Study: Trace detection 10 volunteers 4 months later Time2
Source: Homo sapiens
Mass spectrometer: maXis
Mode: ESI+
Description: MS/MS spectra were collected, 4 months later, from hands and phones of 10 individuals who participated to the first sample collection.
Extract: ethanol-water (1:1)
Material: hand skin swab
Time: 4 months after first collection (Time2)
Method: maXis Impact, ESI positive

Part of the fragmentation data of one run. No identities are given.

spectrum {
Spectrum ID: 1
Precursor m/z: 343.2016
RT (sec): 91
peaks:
135.1172=13
156.0884=14
163.0723=23
165.0940=13
183.0704=14
183.0993=100
184.1032=28
185.0144=13
209.1201=11
211.0818=11
229.1791=9
233.0696=15
250.1282=14
255.0090=11
255.0372=10
255.1898=13
274.0685=11
293.1844=12
319.0723=14
325.0692=7
328.1913=9
337.8521=9
}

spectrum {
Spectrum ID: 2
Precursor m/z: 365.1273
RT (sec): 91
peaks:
173.0145=31
183.0944=37
188.0674=41
190.0757=30
200.0004=44
207.0588=33
209.1259=27
225.1147=35
247.0499=40
251.0860=37
257.9633=26
288.1287=27
309.0663=30
314.9688=38
317.2015=36
320.9593=36
321.1091=29
324.2301=26
332.0243=40
349.1389=30
353.8889=37
365.1315=100
}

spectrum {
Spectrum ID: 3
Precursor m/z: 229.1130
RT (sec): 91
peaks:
97.9682=31
114.9508=50
116.9762=38
123.0479=43
141.9602=39
145.9528=40
146.0673=41
153.0277=32
159.9663=36
162.0041=39
168.9496=33
175.1151=49
183.1168=100
185.1579=71
186.9578=42
188.9687=36
196.1351=40
198.1359=36
199.0305=41
201.0319=34
211.1049=37
229.1159=56
}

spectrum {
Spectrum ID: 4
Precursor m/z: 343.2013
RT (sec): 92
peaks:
81.0167=11
163.0753=19
164.0828=9
164.9124=14
181.0852=11
183.0972=100
183.1270=12
184.0998=22
193.0478=13
201.1108=12
211.1048=10
211.9182=9
221.0393=12
225.9874=10
297.1472=10
319.0437=14
319.2286=10
327.2112=10
328.0289=10
328.0974=10
330.9841=10
341.2787=9
}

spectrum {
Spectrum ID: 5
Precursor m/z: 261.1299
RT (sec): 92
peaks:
95.0501=14
114.9743=10
142.9832=7
143.1049=13
164.9252=9
167.0354=12
169.0400=12
169.0840=4
171.1008=9
171.1321=4
183.0990=28
225.1504=10
231.1264=13
232.0866=7
237.0551=7
245.0268=10
245.0611=10
259.1895=11
261.1320=100
}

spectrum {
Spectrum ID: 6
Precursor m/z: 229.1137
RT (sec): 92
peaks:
85.0993=44
98.1072=54
115.0874=37
118.9410=34
159.9712=44
161.9736=52
168.1485=40
169.0866=41
169.1203=35
173.0563=39
178.1569=53
183.1090=90
184.1139=39
186.9332=34
186.9549=47
188.9796=44
194.9994=48
207.1389=100
211.1308=36
212.0978=58
213.0358=45
229.1144=67
}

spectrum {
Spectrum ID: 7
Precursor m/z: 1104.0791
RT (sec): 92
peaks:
181.0808=19
183.0976=100
184.1085=15
339.6871=13
382.1094=16
383.0943=16
464.1790=11
540.2405=18
564.7758=10
622.3532=25
664.9634=18
670.0127=17
757.7927=12
763.6662=15
863.0055=18
882.0054=14
921.9972=11
922.4868=13
940.9667=11
943.9739=33
944.0584=16
1006.0291=19
}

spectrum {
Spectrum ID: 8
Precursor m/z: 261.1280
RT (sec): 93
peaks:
98.1033=17
132.1013=22
143.1101=43
153.0942=23
159.0764=18
163.0546=20
183.0971=27
184.1113=23
190.0208=24
196.0933=22
199.0727=22
204.1110=15
215.0735=23
220.9299=19
233.0337=17
233.0707=28
238.9404=14
242.0949=21
245.0363=17
250.0464=22
259.1634=17
261.1310=100
}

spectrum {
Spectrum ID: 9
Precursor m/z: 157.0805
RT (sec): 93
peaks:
100.0447=38
108.0211=39
111.0392=34
114.9700=42
115.0319=42
115.9602=22
125.0050=34
128.9860=13
137.0559=58
139.0764=30
139.9650=24
140.0380=14
144.9941=31
157.0843=100
}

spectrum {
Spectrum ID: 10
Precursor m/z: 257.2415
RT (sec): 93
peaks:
89.0588=70
103.0736=85
104.1083=68
109.1036=65
111.0769=51
117.0924=61
126.9731=62
131.8932=83
143.1046=65
195.1163=72
197.0755=75
202.1000=55
212.0487=85
213.0439=55
215.0326=56
219.2145=79
223.0309=100
229.0706=83
236.0298=75
236.0756=55
240.0215=55
243.1458=56
}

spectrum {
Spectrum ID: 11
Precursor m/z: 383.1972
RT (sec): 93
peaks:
117.0881=23
147.0431=28
183.1000=100
195.0690=24
209.0770=24
223.0938=38
224.0933=33
225.0132=22
225.1019=33
236.9449=20
242.0980=21
250.1219=19
253.0609=21
265.1441=23
272.1017=23
287.0318=20
291.1093=19
293.1809=20
298.0262=33
338.0752=23
359.2216=20
381.2542=21
}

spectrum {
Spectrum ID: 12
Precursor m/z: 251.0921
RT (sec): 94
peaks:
123.1274=80
130.9987=48
131.0192=55
139.0459=94
147.0817=97
147.1035=65
153.0942=79
174.9729=82
177.0218=74
177.0616=85
183.1042=89
187.0721=71
198.9519=100
208.0997=61
209.1115=77
209.9556=68
212.0255=77
223.0947=89
227.0959=76
235.1744=89
236.0879=67
239.1342=74
}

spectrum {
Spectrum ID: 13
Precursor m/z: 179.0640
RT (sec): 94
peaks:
107.0840=22
132.0022=100
137.0372=47
137.0745=79
139.0529=51
144.0466=39
145.1691=24
146.0601=11
150.0154=43
157.0895=33
161.0530=21
161.0707=45
161.0985=19
164.9662=26
170.0793=39
171.0775=5
176.0698=43
179.0650=25
}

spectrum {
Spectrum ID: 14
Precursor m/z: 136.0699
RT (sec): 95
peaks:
116.9031=21
117.9383=14
120.0420=12
121.0866=14
124.0102=12
124.0479=11
125.0229=16
136.0718=100
}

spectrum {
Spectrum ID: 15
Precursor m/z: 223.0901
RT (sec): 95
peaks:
95.0852=23
97.9646=23
125.0986=11
135.1150=19
141.9607=17
144.1064=13
158.9761=21
159.9714=21
163.1106=26
166.0853=16
167.9784=16
181.0832=21
182.9833=20
183.1018=36
184.1060=13
191.1006=10
205.0908=23
205.1132=8
207.0589=19
210.1028=26
211.0473=27
223.0923=100
}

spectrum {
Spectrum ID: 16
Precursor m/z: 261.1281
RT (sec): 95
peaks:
93.0718=15
123.0811=11
125.0875=11
132.1016=12
143.1023=22
171.0932=11
171.9821=11
181.0645=15
183.0678=21
183.0993=24
197.0419=29
198.1192=14
199.0627=13
201.0461=10
210.9287=16
213.0964=14
215.1174=17
220.9774=15
239.0267=14
245.0209=12
245.0770=13
261.1278=100
}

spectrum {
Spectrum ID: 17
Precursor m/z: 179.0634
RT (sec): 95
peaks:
85.0646=44
101.9468=37
119.0866=30
126.9844=50
132.0080=51
137.0723=47
138.0293=64
143.1105=58
143.9942=56
145.0325=53
151.0229=44
155.0409=54
161.9688=43
171.0841=60
179.0658=100
}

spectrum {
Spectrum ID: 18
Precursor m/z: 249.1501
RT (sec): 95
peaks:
78.9556=32
136.0741=100
137.0769=16
180.0349=22
185.0876=36
188.9251=20
189.1741=34
202.9498=22
209.0512=42
209.9615=35
211.0473=36
214.9277=26
219.0497=30
220.1763=30
221.0514=19
221.0780=6
222.0704=30
228.0628=25
228.1440=9
237.1626=29
243.1273=26
249.1517=22
}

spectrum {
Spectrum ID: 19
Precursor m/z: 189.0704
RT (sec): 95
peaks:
116.9870=39
118.0650=100
119.0671=39
125.9861=41
126.9710=32
132.1014=35
140.0452=31
143.0714=29
143.9894=28
144.0820=30
146.0594=98
147.0636=35
147.0794=32
149.0264=31
149.9536=33
162.0017=30
162.0549=36
167.0434=49
167.0716=31
171.0646=28
182.7771=40
189.0686=89
}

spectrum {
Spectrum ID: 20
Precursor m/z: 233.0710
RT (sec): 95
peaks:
86.0956=99
99.9810=58
109.0267=59
120.0660=81
140.0004=83
144.1160=67
163.0140=72
172.0291=77
175.8271=59
180.0829=70
192.9595=59
193.0314=61
205.0220=59
206.0721=83
209.0714=75
215.0269=52
217.0366=86
223.0057=67
225.0731=100
227.1590=72
229.0136=57
230.9301=93
}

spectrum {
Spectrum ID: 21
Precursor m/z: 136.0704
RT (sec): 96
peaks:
89.0606=11
98.0244=13
106.0300=10
116.0374=12
117.9583=19
121.0887=9
124.0434=11
133.0316=10
136.0719=100
}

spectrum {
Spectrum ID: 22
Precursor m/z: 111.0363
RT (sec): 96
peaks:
79.0165=100
83.0482=33
87.0020=52
88.0045=53
89.0212=40
97.0301=54
99.0102=30
100.0126=40
100.0367=37
100.0506=17
101.0965=13
102.0071=50
106.0137=37
108.8854=16
109.0246=55
}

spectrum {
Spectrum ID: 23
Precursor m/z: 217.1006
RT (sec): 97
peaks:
125.9950=24
128.9882=33
137.1374=27
146.9996=29
149.0117=28
160.0544=32
163.9274=29
164.1721=10
173.0826=37
174.9598=26
175.1178=18
177.9498=20
183.1033=30
191.0152=27
196.0626=27
199.0586=20
201.1109=20
209.1175=41
217.1014=100
}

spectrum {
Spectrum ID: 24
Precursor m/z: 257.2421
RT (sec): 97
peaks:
103.0752=43
113.1294=33
117.0838=43
158.9208=43
159.9964=46
165.0224=42
167.0252=39
167.1127=35
179.1039=34
183.1727=34
194.0834=45
197.0476=100
199.0670=62
201.1815=36
203.1368=39
213.0323=34
214.9130=41
221.1400=37
227.1528=37
233.0428=37
241.1729=50
257.2453=99
}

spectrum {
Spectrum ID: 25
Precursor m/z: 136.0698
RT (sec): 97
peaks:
104.0311=14
120.0811=13
121.1061=4
136.0718=100
}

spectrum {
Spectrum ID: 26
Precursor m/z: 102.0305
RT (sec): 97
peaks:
75.0092=9
79.0166=100
79.0669=4
82.0212=14
84.0798=12
88.0218=94
90.0154=12
90.0343=7
91.0269=16
92.1198=4
97.0270=24
100.0269=28
}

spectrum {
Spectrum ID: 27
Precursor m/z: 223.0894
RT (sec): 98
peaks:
97.9673=15
110.9762=15
111.1147=14
112.1113=9
118.0808=11
159.9687=14
170.0559=21
176.0724=14
180.9465=15
182.0795=9
183.0892=12
191.0427=5
198.9547=9
200.0707=19
200.1298=19
201.0318=14
203.0857=13
205.0332=12
210.0046=11
217.0891=16
223.0931=100
}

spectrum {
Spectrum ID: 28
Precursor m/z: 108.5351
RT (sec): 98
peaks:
87.0028=40
87.9428=44
89.5039=60
97.5133=100
98.5132=47
99.3610=18
99.5178=41
103.9155=13
}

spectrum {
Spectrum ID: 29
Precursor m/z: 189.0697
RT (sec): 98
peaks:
125.9859=29
136.9557=21
142.9665=24
143.0712=23
143.9606=21
143.9964=21
144.0790=48
144.9797=32
145.0252=23
146.0594=100
147.9567=21
155.1201=21
162.0547=21
163.9019=21
165.9608=31
168.0556=20
170.0585=20
171.0592=20
171.1191=20
172.0368=19
173.0799=23
189.0722=43
}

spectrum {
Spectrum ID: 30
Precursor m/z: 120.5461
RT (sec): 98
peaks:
78.9997=37
84.9599=67
99.0260=51
102.0513=64
102.9661=29
109.0362=100
118.0451=72
}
